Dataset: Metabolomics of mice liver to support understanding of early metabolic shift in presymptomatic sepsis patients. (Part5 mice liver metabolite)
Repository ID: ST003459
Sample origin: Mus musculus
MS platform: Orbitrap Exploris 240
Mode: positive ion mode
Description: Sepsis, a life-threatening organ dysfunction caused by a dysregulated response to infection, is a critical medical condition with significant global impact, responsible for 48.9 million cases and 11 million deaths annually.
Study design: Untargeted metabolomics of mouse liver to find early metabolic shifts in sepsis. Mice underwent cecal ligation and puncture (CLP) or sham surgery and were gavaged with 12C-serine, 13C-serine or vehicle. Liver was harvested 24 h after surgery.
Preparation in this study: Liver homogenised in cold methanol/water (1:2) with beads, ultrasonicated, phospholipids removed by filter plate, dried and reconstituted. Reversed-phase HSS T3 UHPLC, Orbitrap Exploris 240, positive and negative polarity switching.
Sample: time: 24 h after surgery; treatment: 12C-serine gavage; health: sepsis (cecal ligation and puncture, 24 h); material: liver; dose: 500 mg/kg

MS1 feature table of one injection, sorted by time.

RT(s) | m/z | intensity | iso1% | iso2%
828 | 469.329 | 6.3e4 | - | -
828 | 716.437 | 5.5e4 | - | -
829 | 340.394 | 1.3e5 | - | -
829 | 135.117 | 7.5e4 | - | -
829 | 491.309 | 7.5e4 | - | -
829 | 464.431 | 7.4e4 | - | -
829 | 431.778 | 6.3e4 | - | -
829 | 601.375 | 6.1e4 | - | -
830 | 113.096 | 8.4e4 | - | -
830 | 694.496 | 8.3e4 | - | -
830 | 67.054 | 6.5e4 | - | -
830 | 288.290 | 5.8e4 | - | -
830 | 267.157 | 5.4e4 | - | -
831 | 584.473 | 2.2e5 | 32 | -
831 | 213.185 | 7.6e4 | - | -
831 | 415.211 | 6.7e4 | - | -
831 | 244.227 | 6.7e4 | - | -
831 | 177.956 | 6.5e4 | - | -
831 | 571.429 | 6.3e4 | - | -
831 | 155.047 | 5.9e4 | - | -
832 | 89.964 | 7.2e4 | - | -
832 | 446.801 | 6.9e4 | - | -
832 | 183.174 | 6.4e4 | - | -
833 | 193.122 | 8.0e4 | - | -
833 | 595.372 | 7.0e4 | - | -
833 | 472.780 | 6.6e4 | - | -
833 | 279.232 | 6.3e4 | - | -
833 | 393.297 | 6.2e4 | - | -
833 | 614.484 | 5.7e4 | - | -
833 | 551.345 | 5.6e4 | - | -
833 | 469.296 | 7.8e4 | - | -
833 | 483.816 | 6.1e4 | - | -
833 | 200.165 | 5.9e4 | - | -
833 | 206.988 | 5.7e4 | - | -
834 | 543.842 | 7.7e4 | - | -
834 | 631.392 | 6.8e4 | - | -
834 | 489.315 | 6.8e4 | - | -
834 | 422.311 | 6.2e4 | - | -
835 | 540.447 | 2.6e5 | 37 | -
835 | 369.384 | 8.2e4 | - | -
835 | 318.264 | 7.0e4 | - | -
835 | 218.211 | 6.6e4 | - | -
835 | 193.159 | 6.2e4 | - | -
835 | 347.125 | 5.9e4 | - | -
835 | 73.969 | 5.8e4 | - | -
835 | 524.416 | 8.3e4 | - | -
835 | 196.126 | 6.1e4 | - | -
835 | 246.243 | 5.3e4 | - | -
836 | 87.077 | 3.3e5 | - | -
836 | 308.295 | 1.1e5 | - | -
836 | 600.698 | 6.7e4 | - | -
836 | 285.206 | 5.5e4 | - | -
837 | 612.468 | 7.5e4 | - | -
837 | 491.309 | 7.4e4 | - | -
837 | 319.284 | 6.7e4 | - | -
837 | 380.337 | 5.5e4 | - | -
838 | 313.177 | 7.3e4 | - | -
839 | 277.180 | 8.8e4 | - | -
839 | 225.185 | 6.4e4 | - | -
839 | 168.102 | 6.1e4 | - | -
839 | 336.326 | 5.7e4 | - | -
839 | 496.421 | 2.9e5 | 33 | -
839 | 359.352 | 6.7e4 | - | -
840 | 287.269 | 7.3e4 | - | -
841 | 193.143 | 7.6e4 | - | -
841 | 135.102 | 5.9e4 | - | -
841 | 557.348 | 9.3e4 | - | -
841 | 154.123 | 6.2e4 | - | -
841 | 355.287 | 6.1e4 | - | -
841 | 197.117 | 5.9e4 | - | -
841 | 269.174 | 5.5e4 | - | -
842 | 331.889 | 7.7e4 | - | -
842 | 513.416 | 6.4e4 | - | -
842 | 716.437 | 5.8e4 | - | -
843 | 308.899 | 4.6e5 | - | -
843 | 149.961 | 3.2e5 | - | -
843 | 452.395 | 3.1e5 | 27 | -
843 | 181.987 | 2.3e5 | - | -
843 | 148.977 | 2.2e5 | - | -
843 | 89.085 | 9.0e4 | - | -
843 | 131.070 | 8.9e4 | - | -
843 | 568.442 | 8.9e4 | - | -
843 | 631.392 | 8.3e4 | - | -
843 | 653.406 | 8.0e4 | - | -
843 | 196.126 | 7.6e4 | - | -
843 | 332.289 | 7.5e4 | - | -
843 | 279.232 | 7.0e4 | - | -
843 | 601.374 | 6.7e4 | - | -
843 | 614.483 | 6.5e4 | - | -
843 | 587.868 | 6.4e4 | - | -
843 | 288.290 | 6.2e4 | - | -
843 | 303.289 | 2.6e5 | 20 | -
843 | 289.274 | 8.3e4 | - | -
844 | 408.368 | 2.0e5 | - | -
844 | 391.342 | 8.0e4 | - | -
844 | 123.055 | 6.8e4 | - | -
845 | 320.316 | 8.8e4 | - | -
845 | 469.329 | 6.8e4 | - | -
845 | 185.154 | 6.5e4 | - | -
845 | 207.159 | 6.5e4 | - | -
